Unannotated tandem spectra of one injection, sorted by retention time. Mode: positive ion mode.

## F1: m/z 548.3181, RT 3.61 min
> 548.3178 100
> 530.3063 10
> 477.2983 11
> 476.2945 36
> 458.2833 11
> 380.1611 39
> 344.2116 15
> 324.1322 13
> 308.1367 30
> 194.0607 10

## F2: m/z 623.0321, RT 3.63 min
> 623.0315 100
> 558.0150 27
> 541.0060 9
> 540.0046 81
> 477.9857 31
> 475.9904 17
> 455.9837 14
> 415.9669 11
> 413.9723 12
> 393.9642 17

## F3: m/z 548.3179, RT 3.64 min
> 548.3177 100
> 530.3064 10
> 477.2981 11
> 476.2947 38
> 458.2842 12
> 380.1611 41
> 344.2116 18
> 324.1321 13
> 308.1365 33
> 194.0603 12

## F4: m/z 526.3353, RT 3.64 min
> 509.3277 31
> 508.3244 100
> 302.1489 66
> 300.1335 49
> 276.2196 35
> 207.1566 17
> 179.1596 28
> 114.0280 31
> 95.0559 17
> 70.0317 12

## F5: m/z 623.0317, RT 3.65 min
> 623.0314 100
> 558.0156 25
> 541.0076 9
> 540.0042 80
> 477.9857 32
> 475.9908 17
> 455.9830 14
> 415.9669 11
> 413.9710 10
> 393.9642 17

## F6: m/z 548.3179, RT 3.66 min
> 548.3175 100
> 530.3066 11
> 477.2980 11
> 476.2948 40
> 458.2836 13
> 380.1608 43
> 344.2113 19
> 324.1321 13
> 308.1363 34
> 194.0606 12

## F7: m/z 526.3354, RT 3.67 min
> 509.3269 33
> 508.3238 100
> 302.1489 70
> 300.1334 56
> 276.2199 35
> 207.1569 17
> 179.1599 31
> 114.0279 38
> 95.0561 18
> 70.0314 15

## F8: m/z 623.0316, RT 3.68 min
> 623.0319 100
> 558.0164 25
> 541.0069 8
> 540.0044 76
> 477.9865 29
> 475.9901 17
> 455.9825 15
> 415.9676 10
> 413.9717 11
> 393.9649 16

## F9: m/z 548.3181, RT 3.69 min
> 548.3179 100
> 530.3067 11
> 477.2985 11
> 476.2949 38
> 458.2843 12
> 380.1610 42
> 344.2112 18
> 324.1322 13
> 308.1365 34
> 194.0604 11

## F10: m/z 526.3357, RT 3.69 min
> 509.3271 32
> 508.3239 100
> 302.1488 64
> 300.1333 50
> 276.2201 33
> 207.1571 15
> 179.1599 29
> 114.0279 33
> 95.0558 16
> 70.0315 14

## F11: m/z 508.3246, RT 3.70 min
> 508.3234 100
> 303.1518 15
> 302.1491 67
> 300.1332 46
> 276.2199 34
> 207.1572 17
> 179.1598 30
> 114.0276 37
> 95.0554 24
> 70.0313 16

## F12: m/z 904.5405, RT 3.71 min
> 777.5013 8
> 776.4984 16
> 501.3413 9
> 404.2566 27
> 403.2531 100
> 340.2504 8
> 290.1209 7
> 276.1475 10
> 248.1503 12
> 100.0831 22

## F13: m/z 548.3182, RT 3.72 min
> 548.3177 100
> 530.3068 11
> 476.2947 39
> 458.2836 13
> 380.1608 41
> 350.1853 11
> 344.2109 19
> 324.1318 15
> 308.1367 35
> 194.0606 11

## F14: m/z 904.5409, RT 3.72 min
> 777.5007 8
> 776.4985 16
> 501.3409 10
> 404.2560 27
> 403.2530 100
> 340.2508 8
> 290.1203 6
> 276.1476 11
> 248.1506 12
> 100.0831 25

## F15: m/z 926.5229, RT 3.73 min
> 926.5227 100
> 609.4011 1
> 548.3179 1
> 536.3459 1
> 500.3683 1

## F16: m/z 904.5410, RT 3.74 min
> 777.5013 8
> 776.4981 14
> 501.3413 9
> 404.2565 26
> 403.2532 100
> 340.2508 8
> 290.1203 6
> 276.1472 12
> 248.1504 14
> 100.0831 28

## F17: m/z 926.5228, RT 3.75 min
> 926.5231 100
> 609.3997 1
> 516.3636 1
> 500.3657 1

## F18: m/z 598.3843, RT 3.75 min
> 598.3833 11
> 564.4133 6
> 563.4099 34
> 562.4066 100
> 477.3344 9
> 476.3313 32
> 352.2021 4

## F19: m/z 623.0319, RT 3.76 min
> 623.0315 100
> 558.0154 24
> 541.0071 8
> 540.0038 76
> 477.9854 27
> 475.9900 16
> 455.9844 14
> 415.9670 12
> 413.9705 10
> 393.9634 16

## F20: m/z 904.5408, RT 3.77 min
> 777.5010 8
> 776.4979 15
> 501.3407 9
> 404.2565 26
> 403.2531 100
> 340.2509 8
> 290.1206 7
> 276.1474 12
> 248.1506 13
> 100.0832 28

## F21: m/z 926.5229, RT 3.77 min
> 926.5229 100
> 651.3676 1
> 609.4011 1
> 516.3624 1
> 500.3665 1

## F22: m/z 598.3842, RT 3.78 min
> 598.3833 11
> 564.4134 6
> 563.4101 33
> 562.4070 100
> 477.3348 9
> 476.3319 31
> 352.2024 5

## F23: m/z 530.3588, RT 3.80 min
> 438.3086 44
> 402.3306 41
> 313.2190 42
> 277.2402 100
> 259.2286 59
> 195.1560 37
> 177.1440 35
> 121.0752 24
> 109.0734 32
> 95.0560 45

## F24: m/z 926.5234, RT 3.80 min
> 926.5225 100
> 651.3664 1
> 609.3981 1
> 516.3643 1

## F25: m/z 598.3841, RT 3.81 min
> 598.3831 12
> 564.4142 6
> 563.4097 32
> 562.4064 100
> 477.3357 8
> 476.3315 32

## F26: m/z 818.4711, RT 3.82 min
> 818.4703 100
> 760.4547 2
> 759.4509 6
> 758.4490 12
> 542.3579 1
> 514.3615 2
> 413.2101 1
> 346.2290 1
> 330.1695 3
> 164.0858 2

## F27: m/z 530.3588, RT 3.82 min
> 438.3082 44
> 402.3307 38
> 313.2188 44
> 277.2404 100
> 259.2288 61
> 195.1561 38
> 177.1437 32
> 109.0735 32
> 107.0577 25
> 95.0561 43

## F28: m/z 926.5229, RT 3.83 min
> 926.5229 100
> 651.3691 1
> 609.3989 1
> 516.3641 1

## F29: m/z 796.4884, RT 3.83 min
> 543.3601 32
> 542.3569 93
> 430.2732 29
> 429.2699 100
> 347.2323 13
> 346.2291 48
> 275.1270 34
> 165.0890 9
> 164.0859 82
> 86.0654 12

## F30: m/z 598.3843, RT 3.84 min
> 598.3831 12
> 564.4122 5
> 563.4095 34
> 562.4066 100
> 477.3340 10
> 476.3314 33

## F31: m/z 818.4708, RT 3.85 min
> 818.4702 100
> 760.4556 2
> 759.4510 6
> 758.4481 13
> 542.3564 1
> 514.3612 2
> 413.2085 1
> 346.2294 1
> 330.1695 3
> 164.0864 2

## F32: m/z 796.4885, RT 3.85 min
> 543.3597 33
> 542.3566 90
> 430.2736 27
> 429.2698 100
> 347.2326 12
> 346.2292 48
> 318.2334 10
> 275.1268 36
> 164.0857 88
> 86.0654 13

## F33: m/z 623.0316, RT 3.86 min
> 623.0320 100
> 558.0153 28
> 541.0076 9
> 540.0046 84
> 477.9860 29
> 475.9902 18
> 455.9848 15
> 415.9669 11
> 413.9724 11
> 393.9648 17

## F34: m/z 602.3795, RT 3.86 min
> 563.4109 91
> 562.4057 73
> 531.3823 33
> 530.3796 100
> 477.3341 29
> 476.3304 29
> 444.3042 27
> 429.2698 28
> 275.1263 27
> 164.0857 42

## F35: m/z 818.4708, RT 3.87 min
> 818.4705 100
> 760.4538 1
> 759.4525 6
> 758.4489 13
> 542.3556 1
> 514.3623 1
> 473.2320 1
> 413.2104 1
> 330.1694 3
> 164.0860 2

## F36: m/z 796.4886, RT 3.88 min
> 543.3596 36
> 542.3569 98
> 430.2735 30
> 429.2698 100
> 347.2328 11
> 346.2287 49
> 275.1266 36
> 165.0894 10
> 164.0858 90
> 86.0654 12

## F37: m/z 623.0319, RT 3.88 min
> 623.0317 100
> 558.0157 26
> 541.0071 9
> 540.0040 80
> 477.9859 30
> 475.9903 17
> 455.9827 15
> 415.9668 11
> 413.9713 10
> 393.9641 18

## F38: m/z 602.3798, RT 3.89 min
> 566.3583 11
> 563.4099 17
> 562.4060 13
> 531.3823 31
> 530.3796 100
> 444.3042 23
> 429.2696 10
> 306.1569 9
> 275.1269 11
> 164.0858 14

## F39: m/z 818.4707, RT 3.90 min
> 818.4704 100
> 816.4432 1
> 815.4435 4
> 760.4559 1
> 759.4533 6
> 758.4490 14
> 542.3583 1
> 514.3616 2
> 330.1693 4
> 164.0863 2

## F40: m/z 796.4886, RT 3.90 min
> 613.3920 12
> 543.3597 32
> 542.3579 82
> 430.2731 26
> 429.2697 100
> 347.2329 11
> 346.2293 46
> 275.1263 36
> 164.0860 81
> 86.0655 13

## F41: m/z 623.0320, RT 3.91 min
> 623.0318 100
> 558.0145 26
> 540.0043 82
> 477.9862 30
> 475.9898 18
> 455.9827 14
> 415.9674 10
> 413.9714 10
> 393.9642 16
> 331.9451 10

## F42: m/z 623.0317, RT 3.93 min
> 623.0315 100
> 558.0152 27
> 540.0039 85
> 477.9857 33
> 475.9897 18
> 455.9837 17
> 415.9672 12
> 413.9710 13
> 393.9636 19
> 331.9445 11

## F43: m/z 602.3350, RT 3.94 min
> 567.3625 4
> 566.3571 13
> 532.3867 5
> 531.3834 30
> 530.3796 100
> 445.3076 8
> 444.3044 28
> 306.1587 4
> 278.1614 5
> 236.1116 5

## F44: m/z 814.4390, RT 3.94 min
> 814.4378 100
> 773.3948 5
> 772.3909 9
> 637.4496 4
> 636.4464 14
> 636.3889 6
> 624.3340 3
> 594.3410 5
> 344.1979 6
> 293.2359 4

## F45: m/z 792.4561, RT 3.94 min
> 614.3943 9
> 613.3921 42
> 612.3890 100
> 570.3430 6
> 420.2332 25
> 378.1840 7
> 290.2003 8
> 262.2035 21
> 193.1404 7
> 165.1427 10

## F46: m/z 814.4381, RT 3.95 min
> 814.4386 100
> 772.3909 10
> 637.4498 7
> 636.4477 25
> 636.3893 8
> 594.3390 7
> 362.2990 6
> 344.1981 11
> 293.2375 7
> 183.1558 5

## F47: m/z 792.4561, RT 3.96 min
> 614.3966 9
> 613.3940 46
> 612.3896 100
> 570.3438 9
> 420.2330 27
> 378.1846 8
> 290.2003 9
> 262.2037 23
> 193.1411 8
> 165.1433 10

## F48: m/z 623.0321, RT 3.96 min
> 623.0320 100
> 558.0153 26
> 540.0043 81
> 506.2333 36
> 477.9859 30
> 475.9907 15
> 455.9838 15
> 415.9669 10
> 413.9713 11
> 393.9642 16

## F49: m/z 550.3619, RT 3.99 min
> 516.3903 5
> 515.3875 32
> 514.3845 100
> 429.3121 10
> 428.3086 38

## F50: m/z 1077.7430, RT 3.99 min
> 553.3627 7
> 552.3604 25
> 551.3650 25
> 550.3618 78
> 516.3905 5
> 515.3878 31
> 514.3846 100

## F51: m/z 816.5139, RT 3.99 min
> 814.4381 100
> 772.3914 10
> 637.4509 19
> 636.4467 41
> 636.3929 6
> 362.2977 10
> 344.1984 24
> 293.2363 12
> 183.1554 7
> 155.0840 6

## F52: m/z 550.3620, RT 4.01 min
> 516.3904 5
> 515.3876 31
> 514.3843 100
> 429.3123 10
> 428.3087 36

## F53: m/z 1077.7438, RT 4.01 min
> 553.3627 6
> 552.3605 23
> 551.3652 23
> 550.3621 71
> 516.3907 5
> 515.3881 30
> 514.3848 100

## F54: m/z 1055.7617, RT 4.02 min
> 530.3781 15
> 529.3831 14
> 528.3799 45
> 510.3688 10
> 495.3590 8
> 494.3561 33
> 493.3611 31
> 492.3578 100
> 323.2045 11
> 170.1337 14

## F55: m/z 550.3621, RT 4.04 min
> 516.3904 5
> 515.3875 31
> 514.3842 100
> 429.3124 11
> 428.3087 38

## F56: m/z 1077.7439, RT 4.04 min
> 553.3635 6
> 552.3604 22
> 551.3649 22
> 550.3621 70
> 516.3914 5
> 515.3881 30
> 514.3846 100

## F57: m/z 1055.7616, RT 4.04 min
> 530.3774 14
> 529.3824 14
> 528.3793 44
> 510.3686 9
> 494.3555 31
> 493.3609 31
> 492.3575 100
> 442.3044 9
> 323.2045 12
> 170.1333 15

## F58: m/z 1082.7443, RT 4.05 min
> 553.3626 15
> 552.3603 47
> 551.3651 28
> 550.3618 45
> 516.3908 12
> 515.3879 49
> 514.3845 100

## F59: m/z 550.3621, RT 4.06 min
> 516.3906 5
> 515.3879 32
> 514.3844 100
> 429.3122 11
> 428.3087 38

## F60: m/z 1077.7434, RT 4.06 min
> 553.3629 6
> 552.3604 24
> 551.3650 23
> 550.3617 73
> 516.3903 5
> 515.3879 30
> 514.3846 100

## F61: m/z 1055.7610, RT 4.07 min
> 530.3777 14
> 529.3828 15
> 528.3794 45
> 510.3685 11
> 494.3560 32
> 493.3608 32
> 492.3575 100
> 442.3045 8
> 323.2046 12
> 170.1335 15

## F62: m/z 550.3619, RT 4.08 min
> 516.3901 5
> 515.3875 31
> 514.3842 100
> 429.3121 11
> 428.3085 41

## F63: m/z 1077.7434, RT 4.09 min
> 553.3627 6
> 552.3602 21
> 551.3649 21
> 550.3616 68
> 516.3909 5
> 515.3879 29
> 514.3844 100

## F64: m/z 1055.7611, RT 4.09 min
> 530.3776 13
> 529.3831 12
> 528.3793 39
> 510.3692 9
> 494.3560 33
> 493.3608 33
> 492.3574 100
> 326.1991 8
> 323.2042 13
> 170.1335 18

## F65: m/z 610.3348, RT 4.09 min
> 610.3348 100
> 592.3247 10
> 463.2822 11
> 462.2787 38
> 457.1974 8
> 456.1950 30
> 444.2684 10
> 330.1949 14
> 308.1368 27
> 194.0604 7

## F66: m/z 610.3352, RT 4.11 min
> 610.3347 100
> 592.3243 10
> 463.2819 11
> 462.2788 40
> 457.1986 9
> 456.1945 31
> 444.2679 13
> 330.1954 17
> 308.1364 32
> 194.0605 9

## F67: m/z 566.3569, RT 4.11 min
> 566.3578 6
> 564.4224 8
> 532.3863 6
> 531.3829 32
> 530.3796 100
> 445.3076 11
> 444.3042 38

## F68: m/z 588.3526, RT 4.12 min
> 571.3437 36
> 570.3412 98
> 379.1874 23
> 378.1836 100
> 376.1687 15
> 262.2040 44
> 193.1405 26
> 165.1428 51
> 109.0736 29
> 70.0315 19

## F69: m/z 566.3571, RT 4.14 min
> 566.3563 6
> 564.4219 8
> 532.3857 6
> 531.3829 33
> 530.3793 100
> 478.3472 4
> 445.3073 12
> 444.3041 42

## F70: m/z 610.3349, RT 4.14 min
> 610.3342 100
> 592.3223 10
> 463.2816 10
> 462.2786 37
> 457.1987 8
> 456.1949 31
> 444.2679 11
> 330.1948 12
> 308.1363 26
> 194.0605 7

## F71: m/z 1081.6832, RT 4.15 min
> 1081.6829 100
> 568.3557 4
> 566.3574 9
> 553.3627 8
> 552.3603 26
> 551.3649 22
> 550.3619 45
> 530.3802 9
> 515.3887 15
> 514.3851 40

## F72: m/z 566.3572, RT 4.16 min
> 566.3566 6
> 564.4222 5
> 532.3868 6
> 531.3830 33
> 530.3793 100
> 445.3075 12
> 444.3041 42

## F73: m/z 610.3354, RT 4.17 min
> 610.3350 100
> 592.3242 10
> 463.2821 11
> 462.2780 44
> 456.1958 38
> 444.2667 15
> 400.1663 9
> 330.1952 17
> 308.1372 35
> 194.0599 10

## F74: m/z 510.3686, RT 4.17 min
> 494.3549 23
> 492.3562 60
> 424.2933 29
> 340.2314 22
> 330.2700 30
> 305.2554 20
> 304.2529 100
> 161.0738 19
> 153.1046 26
> 135.0559 30

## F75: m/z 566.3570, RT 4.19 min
> 566.3568 6
> 532.3869 6
> 531.3831 31
> 530.3796 100
> 528.3634 5
> 445.3074 10
> 444.3043 37

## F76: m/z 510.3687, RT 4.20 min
> 494.3523 22
> 493.3613 21
> 492.3569 64
> 424.2942 30
> 366.2484 22
> 340.2318 24
> 330.2697 33
> 304.2533 100
> 153.1053 29
> 135.0562 39

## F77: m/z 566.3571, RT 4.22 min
> 566.3564 6
> 532.3878 6
> 531.3832 34
> 530.3791 100
> 528.3641 9
> 445.3075 12
> 444.3041 39
> 442.2878 4

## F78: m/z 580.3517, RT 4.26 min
> 578.3035 99
> 577.3082 49
> 562.3409 36
> 548.3429 45
> 546.4091 35
> 546.3287 46
> 544.3315 63
> 508.3515 59
> 170.1337 83
> 153.1049 100

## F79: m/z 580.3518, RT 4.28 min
> 578.3044 100
> 577.3092 61
> 548.3469 45
> 544.3333 44
> 508.3528 41
> 490.2487 53
> 489.2541 36
> 382.1881 41
> 170.1332 53
> 153.1051 67

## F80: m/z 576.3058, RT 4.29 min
> 576.3052 100
> 490.2477 18
> 489.2528 18
> 488.2513 61
> 470.2412 20
> 382.1879 13
> 380.1896 37
> 350.1603 12
> 348.1615 34
> 153.1050 11

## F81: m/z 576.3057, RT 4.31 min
> 576.3039 100
> 544.3333 30
> 490.2443 17
> 489.2580 18
> 488.2498 55
> 470.2370 20
> 380.1900 37
> 348.1621 33
> 170.1337 17
> 153.1046 29

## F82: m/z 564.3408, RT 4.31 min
> 564.3395 7
> 532.3936 8
> 531.3827 7
> 530.3774 41
> 529.3665 35
> 528.3638 100
> 444.3032 13
> 443.2913 11
> 442.2885 42
> 304.1414 15

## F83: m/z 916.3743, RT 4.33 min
> 916.3739 100
> 914.3746 90
> 762.2371 8
> 760.2392 7
> 647.1699 5
> 645.1751 5
> 290.1644 5

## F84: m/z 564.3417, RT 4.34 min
> 564.3448 7
> 530.3758 22
> 529.3664 32
> 528.3635 100
> 444.3033 7
> 443.2919 12
> 442.2881 49
> 414.2924 7
> 304.1405 11
> 210.1282 7

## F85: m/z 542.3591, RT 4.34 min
> 264.1453 22
> 212.1111 18
> 196.0788 13
> 170.1341 12
> 154.1078 11
> 153.1052 100
> 127.0146 18
> 112.0124 25
> 85.0338 27
> 84.0496 11

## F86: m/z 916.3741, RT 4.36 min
> 916.3735 100
> 914.3754 95
> 762.2348 8
> 760.2365 8
> 647.1686 5
> 645.1738 5
> 517.4027 6
> 516.4003 8
> 290.1634 8

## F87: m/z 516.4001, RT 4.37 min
> 516.4000 100
> 431.3274 17
> 430.3243 59

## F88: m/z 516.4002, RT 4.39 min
> 516.3998 100
> 432.3307 3
> 431.3275 17
> 430.3239 62

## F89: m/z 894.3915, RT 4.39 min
> 625.1873 29
> 623.1898 27
> 516.4001 22
> 498.0853 65
> 496.0871 65
> 397.2996 63
> 213.1432 44
> 182.0980 19
> 156.0798 100
> 128.0820 26

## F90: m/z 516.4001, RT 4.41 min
> 516.3997 100
> 432.3318 2
> 431.3278 19
> 430.3243 60

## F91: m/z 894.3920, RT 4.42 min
> 625.1880 24
> 623.1868 25
> 516.3993 40
> 498.0854 59
> 496.0867 65
> 397.2991 64
> 243.1557 19
> 213.1431 36
> 156.0799 100
> 128.0823 33

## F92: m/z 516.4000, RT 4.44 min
> 516.3995 100
> 431.3280 18
> 430.3243 61

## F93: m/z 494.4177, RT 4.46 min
> 458.3952 33
> 306.2679 16
> 289.2411 25
> 280.2596 22
> 279.2563 100
> 261.2445 21
> 170.1330 19
> 135.0561 25
> 111.0531 20
> 95.0559 20

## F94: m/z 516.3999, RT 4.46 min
> 516.3997 100
> 432.3333 3
> 431.3270 19
> 430.3239 63

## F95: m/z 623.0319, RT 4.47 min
> 623.0316 100
> 590.4373 10
> 558.0162 26
> 541.0081 10
> 540.0045 80
> 477.9858 29
> 475.9900 17
> 455.9837 14
> 415.9670 10
> 393.9642 16

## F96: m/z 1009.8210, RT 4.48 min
> 632.2854 4
> 630.2900 5
> 552.3596 7
> 550.3602 12
> 532.3940 6
> 518.4075 6
> 517.4023 35
> 516.4007 100
> 515.3868 7
> 514.3846 22

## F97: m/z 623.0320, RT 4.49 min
> 623.0314 100
> 558.0150 29
> 540.0040 88
> 477.9860 34
> 475.9902 20
> 455.9833 19
> 415.9668 13
> 413.9714 14
> 393.9633 21
> 331.9456 10

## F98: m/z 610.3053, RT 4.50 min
> 494.3550 35
> 493.3603 36
> 492.3568 100
> 456.3805 31
> 424.2936 27
> 323.2041 38
> 287.2252 32
> 191.1613 58
> 170.1335 29
> 153.1053 33

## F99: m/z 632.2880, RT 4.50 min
> 632.2870 4
> 596.3102 8
> 594.3112 9
> 516.3907 6
> 515.3879 31
> 514.3842 100
> 429.3118 9
> 428.3086 31

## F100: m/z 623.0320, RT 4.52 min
> 623.0319 100
> 558.0148 23
> 540.0041 75
> 477.9858 27
> 475.9893 15
> 455.9836 13
> 415.9659 10
> 413.9707 9
> 393.9639 15
> 331.9442 8

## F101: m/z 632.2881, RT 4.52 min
> 596.3102 7
> 594.3123 7
> 516.3905 6
> 515.3875 32
> 514.3842 100
> 429.3118 9
> 428.3084 33

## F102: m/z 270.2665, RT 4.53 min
> 270.2664 100
> 200.1814 1
> 186.1649 1
> 172.1500 1
> 158.1329 1
> 130.0963 2
> 116.0807 4
> 103.0657 1
> 102.0627 10
> 88.0444 2

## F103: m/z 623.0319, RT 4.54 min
> 623.0311 100
> 558.0160 28
> 540.0043 89
> 477.9855 35
> 475.9900 21
> 455.9829 17
> 415.9661 12
> 413.9707 14
> 393.9641 21
> 331.9449 11

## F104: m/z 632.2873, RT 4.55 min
> 596.3097 8
> 594.3115 8
> 516.3894 5
> 515.3871 31
> 514.3842 100
> 429.3115 8
> 428.3082 29

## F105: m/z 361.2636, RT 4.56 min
> 361.2634 48
> 359.2337 6
> 280.1631 6
> 250.0717 19
> 233.0638 17
> 232.0606 100
> 204.0645 27
> 105.0419 4
> 105.0051 7
> 95.0532 5

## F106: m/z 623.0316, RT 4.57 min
> 623.0324 100
> 558.0147 28
> 541.0073 9
> 540.0039 84
> 477.9854 32
> 475.9903 18
> 455.9840 16
> 415.9665 11
> 413.9707 13
> 393.9640 20

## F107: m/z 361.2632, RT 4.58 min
> 361.2601 29
> 290.2746 7
> 250.0728 21
> 233.0647 15
> 232.0602 100
> 205.0654 6
> 204.0632 39
> 131.0616 5
> 117.0453 10
> 105.0048 12

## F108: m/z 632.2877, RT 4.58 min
> 596.3099 6
> 594.3111 6
> 516.3912 6
> 515.3874 32
> 514.3841 100
> 429.3118 10
> 428.3096 35

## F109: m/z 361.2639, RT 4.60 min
> 361.2621 79
> 290.2721 7
> 250.0717 14
> 233.0642 10
> 232.0600 100
> 204.0632 32
> 133.0742 7
> 117.0426 16
> 105.0429 8
> 105.0041 11

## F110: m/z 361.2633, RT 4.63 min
> 361.2612 64
> 332.2810 13
> 250.0747 12
> 233.0632 14
> 232.0605 100
> 229.0829 7
> 205.0683 10
> 204.0636 25
> 117.0434 16
> 105.0051 7

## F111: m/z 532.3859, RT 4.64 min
> 530.3822 7
> 498.3781 5
> 497.3764 32
> 496.3727 100
> 447.3189 10
> 446.3195 39
> 444.3779 8
> 166.0646 8
> 153.1050 11
> 135.0934 6

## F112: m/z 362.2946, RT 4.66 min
> 362.2932 100
> 360.3554 31
> 332.2849 5
> 290.2723 7
> 229.0853 8
> 118.0469 4
> 117.0434 20
> 115.0295 6
> 107.0585 4
> 105.0415 6

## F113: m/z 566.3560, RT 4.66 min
> 566.3578 11
> 532.3877 9
> 531.3828 30
> 530.3790 100
> 529.3648 9
> 528.3642 25
> 444.3045 21
> 442.2875 11
> 305.1485 10
> 223.1905 9

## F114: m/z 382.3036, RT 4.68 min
> 382.3034 100
> 380.3818 2
> 301.2260 7
> 300.2217 40
> 185.1135 4
> 173.1122 11
> 159.0950 14
> 143.0618 3
> 133.0768 4
> 117.0427 3

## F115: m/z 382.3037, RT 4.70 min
> 382.3036 100
> 301.2245 7
> 300.2214 37
> 223.1329 2
> 185.1137 5
> 173.1122 11
> 159.0951 17
> 143.0623 4
> 133.0771 5
> 117.0436 2

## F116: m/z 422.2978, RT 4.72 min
> 422.2990 100
> 420.3561 43
> 419.2702 39
> 171.1205 42
> 171.0440 42
> 153.0331 42
> 119.0585 33
> 117.0425 37
> 114.1012 42
> 105.0423 63

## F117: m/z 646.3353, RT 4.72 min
> 646.3352 100
> 643.4077 3
> 390.1913 16
> 389.1867 75
> 280.1180 22
> 258.1351 7
> 241.1258 8
> 176.0876 7
> 117.0425 4
> 105.0406 4

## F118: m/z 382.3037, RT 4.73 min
> 382.3036 100
> 364.3502 2
> 301.2245 8
> 300.2216 38
> 185.1131 6
> 173.1123 11
> 159.0948 22
> 143.0621 4
> 133.0767 5
> 117.0436 4

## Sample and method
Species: Moorena bouillonii
Instrument: impact HD
Shrimp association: nonshrimp
Setting: Guam
Latitude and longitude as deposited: 13.45 N, 144.66 E
Extract: dichloromethane-methanol (2:1)
Material: cyanobacterial biomass
Title: Moorena bouillonii extracts
